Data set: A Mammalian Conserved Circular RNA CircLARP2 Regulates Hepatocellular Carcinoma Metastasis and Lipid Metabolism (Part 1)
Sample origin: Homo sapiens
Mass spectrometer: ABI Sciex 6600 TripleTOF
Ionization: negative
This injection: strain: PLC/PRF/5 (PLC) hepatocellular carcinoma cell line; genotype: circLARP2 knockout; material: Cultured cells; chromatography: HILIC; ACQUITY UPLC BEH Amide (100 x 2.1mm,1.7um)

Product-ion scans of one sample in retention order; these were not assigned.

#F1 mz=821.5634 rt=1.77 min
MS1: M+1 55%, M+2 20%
61.990|1.000 281.245|0.116 282.243|0.077 283.266|0.077 700.495|0.116
740.528|0.116 744.552|0.154 744.568|0.116 745.542|0.116 746.536|0.077
747.504|0.116 747.554|0.605 769.546|0.116 771.559|0.385

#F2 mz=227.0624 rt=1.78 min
41.998|0.500 61.988|0.500 75.006|0.500 78.921|1.000 115.036|0.500

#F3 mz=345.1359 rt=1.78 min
59.015|1.000 61.990|0.500 194.063|1.000

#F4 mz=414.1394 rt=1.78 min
74.002|0.333 98.024|0.667 115.037|0.333 146.966|0.333 192.056|0.333
212.078|0.667 354.049|0.667 375.023|0.333 376.025|1.000 376.039|0.333

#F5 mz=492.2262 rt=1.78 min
78.960|0.144 98.026|0.144 146.962|0.144 224.062|0.144 335.068|0.144
353.050|0.144 354.043|0.288 375.015|0.431 375.042|0.144 375.222|0.144
376.034|1.000 377.032|0.575 407.250|0.288 474.937|0.288

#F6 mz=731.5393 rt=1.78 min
241.217|0.333 253.209|0.333 255.221|0.667 256.229|0.333 267.224|0.333
268.231|0.667 281.243|0.667 282.241|0.667 287.141|1.000 353.045|0.667
353.058|0.333 365.109|0.667 375.032|0.667 492.330|0.667

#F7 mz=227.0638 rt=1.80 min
94.034|1.000 115.046|1.000

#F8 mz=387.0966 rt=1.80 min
59.009|0.500 157.079|0.500 174.056|0.500 255.106|1.000

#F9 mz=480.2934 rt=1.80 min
114.037|0.333 129.060|0.333 169.094|0.333 171.011|0.333 192.044|0.333
255.110|0.667 255.227|1.000 287.134|1.000 355.057|0.333 447.108|0.333
447.131|1.000

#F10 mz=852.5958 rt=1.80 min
94.924|0.034 121.028|0.034 255.225|0.068 281.245|0.351 353.045|0.034
480.292|0.034 716.511|0.068 742.185|0.034 742.216|0.034 744.538|1.000
745.523|0.138 745.554|0.121 745.573|0.051 778.566|0.109

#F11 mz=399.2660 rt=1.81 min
59.016|0.667 61.989|0.333 74.020|0.175 74.028|0.175 96.956|0.333
115.037|0.333 117.959|0.333 129.058|0.333 321.297|1.000 353.047|0.333
353.274|0.508 353.293|0.333 365.272|0.667 365.294|0.333

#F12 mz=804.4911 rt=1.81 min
255.223|0.043 267.236|0.043 281.243|0.057 303.240|0.043 722.492|0.071
730.541|1.000 731.521|0.043 731.555|0.057 744.549|0.106 744.564|0.057
754.555|0.057

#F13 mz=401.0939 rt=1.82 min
59.012|0.184 61.988|0.737 114.039|0.368 121.036|0.368 132.012|0.184
149.058|0.184 156.033|0.184 158.028|0.368 169.098|0.737 255.113|0.553
287.122|0.368 329.050|1.000 330.061|0.368 371.069|0.368

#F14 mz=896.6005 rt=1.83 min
111.023|0.667 115.036|0.333 723.490|0.667 723.509|0.333 744.523|0.667
744.546|0.667 744.569|0.333 776.529|0.333 806.556|0.333 822.594|0.667
880.474|0.333 880.578|0.667 881.446|0.667 896.604|1.000

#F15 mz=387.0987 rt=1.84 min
59.016|1.000 61.991|0.500 79.960|0.250 114.028|0.250 121.028|0.250
128.050|0.250 141.019|0.500 157.080|0.750 169.099|0.500 174.054|0.250
175.057|0.250 235.072|0.250 255.102|0.500 281.050|0.750

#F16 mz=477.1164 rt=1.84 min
61.986|0.250 114.034|0.250 121.028|0.250 138.974|0.250 169.098|0.250
171.058|0.250 192.050|1.000 255.102|0.500 281.264|0.500 283.264|0.500
284.255|0.500 284.274|0.750 287.124|0.500 287.134|0.750

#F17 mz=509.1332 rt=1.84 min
61.985|0.085 115.039|0.085 119.936|0.085 129.060|0.085 152.988|0.085
158.028|0.085 255.122|0.169 281.245|1.000 284.265|0.169 287.141|0.254
353.050|0.169 375.029|0.254 375.045|0.254 509.136|0.169

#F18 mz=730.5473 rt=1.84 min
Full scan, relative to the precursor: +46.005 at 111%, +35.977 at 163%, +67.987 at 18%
241.215|0.111 253.209|0.074 255.230|0.211 267.234|0.437 269.245|0.074
281.248|0.298 282.260|0.074 287.134|0.074 353.037|0.074 353.058|0.111
354.054|0.074 365.117|0.074 466.319|0.074 730.541|1.000

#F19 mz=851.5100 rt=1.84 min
61.983|0.177 121.028|0.177 255.232|0.177 267.234|0.177 281.255|0.266
329.254|0.177 715.515|0.177 730.526|1.000 730.575|0.853 730.602|0.354
731.548|0.177 731.570|0.177 776.533|0.177 777.563|0.924

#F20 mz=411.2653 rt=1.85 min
93.036|0.066 115.039|0.098 181.157|0.098 212.076|0.066 225.144|0.098
225.161|0.066 242.179|0.066 329.236|0.066 333.287|0.131 353.039|0.595
354.043|0.131 375.023|1.000 376.020|0.131 377.280|0.131

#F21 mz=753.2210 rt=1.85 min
61.982|0.250 169.092|0.250 287.134|0.250 303.232|0.250 304.241|0.250
305.247|0.500 311.073|0.250 353.039|1.000 353.060|0.500 355.057|0.250
375.029|0.750 387.084|0.500 671.457|0.500 703.530|0.500

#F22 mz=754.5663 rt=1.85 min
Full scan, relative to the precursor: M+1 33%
281.250|1.000 282.250|0.333 287.146|0.333 306.250|0.333 307.251|0.333
355.091|0.667 365.122|0.333 387.097|0.333 546.128|0.333 672.448|0.333
673.461|0.667 702.491|0.333 702.528|0.333 702.550|0.667

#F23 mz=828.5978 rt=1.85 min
267.234|0.159 281.243|0.159 327.230|0.159 746.498|0.318 746.540|0.239
747.497|0.239 754.555|1.000 755.559|0.159 758.470|0.159 758.497|0.159
758.563|0.318 758.617|0.159 776.532|0.159 778.554|0.239

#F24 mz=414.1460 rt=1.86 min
59.013|1.000 96.963|1.000 98.026|0.500 115.037|0.500 192.044|1.000
212.062|0.500 265.145|1.000 336.306|0.500 354.049|0.500 355.049|0.500
375.010|0.500 376.031|0.500

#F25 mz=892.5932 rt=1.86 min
146.967|0.333 148.037|0.333 716.507|0.333 744.534|0.667 744.572|0.667
744.584|0.333 748.507|0.333 750.546|0.333 756.552|0.333 804.570|0.333
818.552|1.000 818.576|1.000 880.599|1.000 892.607|0.667

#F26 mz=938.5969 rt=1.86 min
92.929|0.156 107.051|0.156 179.037|0.622 180.024|0.156 673.475|0.311
744.534|0.156 770.557|0.156 802.570|0.311 823.529|0.156 906.522|0.156
906.569|0.467 906.603|0.156 906.637|0.156 938.595|1.000

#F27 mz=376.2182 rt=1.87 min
59.010|0.333 61.991|0.333 169.059|0.333 212.072|0.333 244.078|0.333
271.072|0.333 272.068|1.000 312.058|0.333 312.085|0.333

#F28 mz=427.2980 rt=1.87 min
59.009|0.055 61.990|1.000 74.026|0.111 111.051|0.055 114.038|0.055
117.955|0.055 255.120|0.111 287.141|0.221 292.312|0.111 349.321|0.332
353.047|0.221 381.305|0.111 391.000|0.221 393.306|0.339

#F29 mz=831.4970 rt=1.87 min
61.986|0.171 281.250|0.257 282.245|0.086 671.475|0.171 671.497|0.171
687.540|0.171 746.494|0.343 749.538|0.171 756.548|0.171 757.569|0.449
757.604|0.257 758.559|0.171 771.568|0.171 831.504|1.000

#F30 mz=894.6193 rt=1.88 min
61.987|0.273 129.055|0.273 146.971|0.136 163.035|0.136 687.533|0.136
721.484|0.136 744.534|0.273 757.553|0.409 820.552|0.805 820.576|1.000
820.604|0.409 831.467|0.409 831.496|0.409 831.613|0.273

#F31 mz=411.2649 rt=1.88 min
98.027|0.125 113.035|0.063 115.034|0.063 212.057|0.063 242.172|0.063
256.088|0.063 329.096|0.063 329.234|0.063 333.282|0.125 353.045|0.562
354.046|0.063 375.026|1.000 376.028|0.188 377.277|0.125

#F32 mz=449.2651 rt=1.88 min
61.988|0.319 114.035|0.319 149.063|0.479 169.098|0.639 174.052|0.319
199.011|0.319 242.999|0.319 255.111|0.319 255.120|0.319 281.252|0.886
287.141|1.000 353.050|0.479 375.021|0.639 375.042|0.319

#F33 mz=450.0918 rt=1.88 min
61.992|0.813 114.037|0.291 117.956|0.485 149.060|0.194 158.036|0.291
169.103|0.485 174.058|0.194 199.019|0.388 211.127|0.194 242.997|0.291
250.052|0.291 255.106|0.291 281.248|0.291 287.139|1.000

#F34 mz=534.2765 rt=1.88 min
61.990|0.250 149.053|0.250 152.997|0.250 158.028|0.250 169.096|0.250
174.052|0.250 243.002|0.250 250.052|0.500 281.248|1.000 281.262|0.250
287.143|1.000 309.267|0.250 309.279|0.250 365.114|0.500

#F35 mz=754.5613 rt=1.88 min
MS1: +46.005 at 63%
149.051|0.251 279.241|0.503 281.245|0.754 287.139|0.251 304.227|0.251
365.122|0.251 490.315|0.251 534.257|0.251 547.127|0.251 754.555|1.000

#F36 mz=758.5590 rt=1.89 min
255.225|0.303 279.239|0.152 281.250|0.455 295.258|0.152 327.210|0.152
491.075|0.152 685.522|0.303 704.555|0.152 741.485|0.152 754.540|0.606
754.555|0.303 754.578|0.455 754.613|0.303 758.567|1.000

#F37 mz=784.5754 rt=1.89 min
281.252|1.000 698.578|0.200 754.540|0.200 758.451|0.200 758.497|0.400
758.528|0.400 758.571|0.600 759.488|0.200 759.512|0.200 759.554|0.200

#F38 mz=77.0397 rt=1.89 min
59.967|1.000

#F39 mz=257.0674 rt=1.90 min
41.997|0.600 59.013|0.200 61.988|0.200 83.049|0.200 181.158|1.000
203.833|0.200 214.053|0.400 224.165|0.400 225.151|0.800 242.183|0.600

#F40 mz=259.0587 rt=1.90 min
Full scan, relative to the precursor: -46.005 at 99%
77.042|1.000 106.040|1.000 115.037|1.000 121.024|1.000 127.020|1.000
173.064|1.000

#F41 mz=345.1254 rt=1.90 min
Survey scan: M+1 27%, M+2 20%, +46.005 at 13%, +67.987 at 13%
43.001|0.500 59.016|0.500 194.061|1.000 194.067|0.500

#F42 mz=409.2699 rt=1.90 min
59.014|0.250 78.956|0.500 110.989|0.500 167.016|0.250 377.236|0.500
409.268|1.000

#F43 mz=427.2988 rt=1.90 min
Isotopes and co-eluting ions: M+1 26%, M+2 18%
59.012|0.101 61.990|1.000 71.999|0.101 74.022|0.201 111.056|0.101
169.098|0.101 250.044|0.101 280.292|0.101 349.324|0.503 349.342|0.201
353.047|0.201 381.314|0.503 393.304|0.403 409.271|0.201

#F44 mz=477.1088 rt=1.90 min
74.007|0.750 115.037|0.250 117.033|0.250 169.096|0.250 171.055|0.250
192.050|1.000 253.215|0.250 280.292|0.250 284.277|0.250 292.293|0.250
349.316|0.750 353.047|0.250 377.023|0.250 393.312|0.750

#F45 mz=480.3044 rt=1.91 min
61.991|0.750 129.064|0.250 192.044|0.500 253.220|0.500 255.227|1.000
283.264|0.500 287.129|0.250 307.263|0.250 414.187|0.250 436.073|0.250
480.304|0.250

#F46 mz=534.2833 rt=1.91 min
61.992|0.181 114.037|0.181 119.944|0.181 146.959|0.181 169.099|0.362
174.058|0.181 250.050|0.181 253.211|0.181 255.106|0.181 255.119|0.181
255.236|0.362 281.255|1.000 287.136|0.724 365.125|0.362

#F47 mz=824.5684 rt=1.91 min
92.928|0.076 121.030|0.076 281.238|0.076 303.230|0.305 353.045|0.076
375.015|0.076 464.303|0.153 688.546|0.229 742.503|0.153 750.550|1.000
751.536|0.153 772.563|0.153 774.533|0.229 824.557|0.305

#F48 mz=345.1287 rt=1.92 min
80.962|0.500 194.067|1.000 345.132|0.500

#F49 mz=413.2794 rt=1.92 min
61.988|0.445 74.021|0.148 98.021|0.148 115.038|0.148 212.065|0.148
335.309|0.445 353.028|0.297 353.044|0.445 355.051|0.297 367.281|0.148
375.034|1.000 376.028|0.148 377.023|0.297 377.045|0.148

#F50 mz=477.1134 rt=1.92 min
74.004|0.187 77.042|0.093 78.961|0.187 116.927|0.093 121.030|0.093
168.065|0.093 169.099|0.093 192.048|1.000 283.256|0.187 284.265|0.187
284.279|0.187 287.143|0.280 375.028|0.187 376.039|0.187

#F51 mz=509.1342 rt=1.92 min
61.988|0.200 114.035|0.400 119.942|0.200 149.067|0.400 152.995|0.200
169.097|0.400 255.106|0.400 255.119|0.400 281.247|1.000 287.143|1.000
291.100|0.400 311.088|0.400 375.031|0.400 477.275|0.400

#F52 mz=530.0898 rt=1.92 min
149.061|0.130 255.117|0.130 281.243|0.130 287.143|0.130 305.254|0.259
328.092|0.130 365.100|0.130 375.023|0.130 388.101|0.130 456.059|0.259
457.056|0.259 457.077|0.389 484.161|0.130 486.108|1.000

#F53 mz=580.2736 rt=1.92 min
169.092|0.200 171.095|0.200 243.155|0.200 281.257|1.000 283.242|0.400
327.233|0.600 327.245|0.200 353.047|0.200 375.031|0.600 436.267|0.200
486.089|0.400 486.108|0.200 506.327|0.800 506.336|0.800

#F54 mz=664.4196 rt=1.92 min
141.014|0.400 201.110|1.000 255.225|0.200 281.236|0.200 327.228|0.400
506.292|0.200 580.247|0.200 605.323|0.200 664.415|1.000

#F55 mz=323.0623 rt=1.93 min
59.014|1.000 61.989|1.000 241.213|1.000

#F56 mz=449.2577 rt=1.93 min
61.990|0.494 110.982|0.247 114.035|0.247 117.953|0.124 117.965|0.247
149.061|0.124 167.003|0.247 169.094|0.618 199.009|0.247 243.008|0.618
255.115|0.494 281.252|1.000 287.141|0.618 287.155|0.247

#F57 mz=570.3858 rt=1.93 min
61.987|0.667 114.041|0.667 149.060|0.333 169.099|0.333 199.017|0.333
281.247|1.000 282.245|0.333 287.136|0.333 375.023|0.333

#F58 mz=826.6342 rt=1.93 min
287.136|0.250 303.222|0.250 744.533|0.250 752.545|1.000 752.603|0.500
776.516|0.250 776.547|0.250 776.586|0.250

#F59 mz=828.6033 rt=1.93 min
61.988|0.135 327.230|0.135 746.513|0.542 752.545|0.406 752.579|0.406
754.504|0.271 754.566|1.000 756.486|0.135 774.540|0.135 776.520|0.135
826.470|0.135 826.527|0.135 826.563|0.135 828.608|0.135

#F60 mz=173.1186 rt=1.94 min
61.988|0.150 76.969|0.150 79.962|1.000 81.037|0.150 93.042|0.300
108.022|0.300 109.030|0.150 136.942|0.750 154.950|0.300
